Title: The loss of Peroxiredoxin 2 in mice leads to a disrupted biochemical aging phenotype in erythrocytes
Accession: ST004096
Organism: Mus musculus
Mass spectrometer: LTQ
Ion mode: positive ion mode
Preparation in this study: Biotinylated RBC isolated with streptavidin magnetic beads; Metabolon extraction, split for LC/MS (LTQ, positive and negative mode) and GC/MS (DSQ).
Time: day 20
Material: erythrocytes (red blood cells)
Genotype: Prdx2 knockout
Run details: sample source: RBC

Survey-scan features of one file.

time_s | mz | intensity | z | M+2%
366 | 870.4 | 2.6e4 | - | -
366 | 835.6 | 2.6e4 | - | -
366 | 748.4 | 2.5e4 | - | -
366 | 733.5 | 2.3e4 | - | -
366 | 661.7 | 2.3e4 | - | -
366 | 889.8 | 2.1e4 | - | -
366 | 710.7 | 2.0e4 | - | -
366 | 349.3 | 1.7e4 | - | -
366 | 701.9 | 1.6e4 | - | -
366 | 905.6 | 1.4e4 | - | -
366 | 504.2 | 1.3e4 | - | -
366 | 105.0 | 1.1e4 | - | -
366 | 778.4 | 1.1e4 | - | -
366 | 263.2 | 1.0e4 | - | -
366 | 934.4 | 8.2e3 | - | -
366 | 818.7 | 6.3e4 | - | -
366 | 738.3 | 4.6e4 | 1 | -
366 | 844.1 | 4.5e4 | - | -
366 | 647.1 | 4.0e4 | - | -
366 | 896.1 | 3.9e4 | - | -
366 | 852.4 | 3.5e4 | - | -
366 | 817.8 | 3.4e4 | - | -
366 | 424.4 | 3.1e4 | - | -
366 | 798.7 | 2.8e4 | - | -
366 | 490.0 | 2.7e4 | - | -
366 | 846.4 | 2.7e4 | - | -
366 | 519.1 | 2.5e4 | - | -
366 | 453.0 | 2.3e4 | - | -
366 | 838.5 | 2.2e4 | - | -
366 | 894.6 | 2.0e4 | - | -
366 | 389.4 | 1.9e4 | - | -
366 | 901.7 | 1.8e4 | - | -
366 | 449.4 | 1.8e4 | - | -
366 | 876.0 | 1.5e4 | 1 | -
366 | 238.2 | 1.5e4 | - | -
366 | 851.3 | 1.4e4 | - | -
366 | 667.7 | 1.3e4 | - | -
366 | 772.3 | 1.2e4 | - | -
366 | 516.3 | 1.1e4 | - | -
366 | 506.3 | 1.1e4 | - | -
367 | 425.4 | 6.2e4 | - | -
367 | 431.4 | 4.5e4 | - | -
367 | 331.9 | 2.9e4 | - | -
367 | 854.4 | 2.0e4 | - | -
367 | 616.4 | 1.9e4 | - | -
367 | 630.3 | 1.4e4 | - | -
367 | 489.3 | 1.3e4 | - | -
367 | 366.5 | 1.1e4 | - | -
367 | 623.1 | 8.6e3 | - | -
367 | 729.4 | 8.1e3 | - | -
367 | 703.5 | 3.0e4 | - | -
367 | 898.4 | 2.9e4 | - | -
367 | 646.4 | 2.2e4 | - | -
367 | 361.7 | 2.1e4 | - | -
367 | 816.7 | 1.9e4 | - | -
367 | 490.3 | 1.8e4 | - | -
367 | 230.2 | 1.7e4 | - | -
367 | 841.9 | 1.6e4 | - | -
367 | 339.2 | 1.4e4 | - | -
367 | 718.5 | 3.6e4 | 1 | -
367 | 774.4 | 3.5e4 | - | -
367 | 332.8 | 3.2e4 | - | -
367 | 434.3 | 3.2e4 | - | -
367 | 160.4 | 3.1e4 | - | -
367 | 777.6 | 2.2e4 | - | -
367 | 586.3 | 2.0e4 | - | -
367 | 220.1 | 2.0e4 | - | -
367 | 849.4 | 1.9e4 | - | -
367 | 291.0 | 1.2e4 | - | -
367 | 684.9 | 1.1e4 | - | -
367 | 335.4 | 1.1e4 | - | -
367 | 946.4 | 9.4e3 | - | -
368 | 398.1 | 5.5e4 | - | -
368 | 814.6 | 4.2e4 | - | -
368 | 660.2 | 3.5e4 | - | -
368 | 334.6 | 2.9e4 | - | -
368 | 546.2 | 2.1e4 | - | -
368 | 722.3 | 1.7e4 | - | -
368 | 491.1 | 1.5e4 | - | -
368 | 375.2 | 1.4e4 | - | -
368 | 446.4 | 1.2e4 | - | -
368 | 734.5 | 9.5e3 | - | -
368 | 224.0 | 5.8e4 | - | -
368 | 681.4 | 4.4e4 | 1 | -
368 | 296.1 | 3.9e4 | - | -
368 | 720.5 | 3.7e4 | - | -
368 | 775.5 | 2.9e4 | 1 | -
368 | 422.3 | 2.8e4 | - | -
368 | 333.9 | 2.6e4 | - | -
368 | 381.3 | 2.6e4 | - | -
368 | 504.5 | 2.5e4 | - | -
368 | 634.7 | 1.9e4 | - | -
368 | 184.1 | 1.7e4 | - | -
368 | 664.9 | 1.6e4 | - | -
368 | 675.4 | 1.4e4 | - | -
368 | 156.2 | 1.1e4 | - | -
368 | 716.5 | 1.0e4 | - | -
368 | 537.2 | 1.0e4 | - | -
369 | 326.7 | 6.2e4 | - | -
369 | 637.4 | 5.4e4 | 1 | -
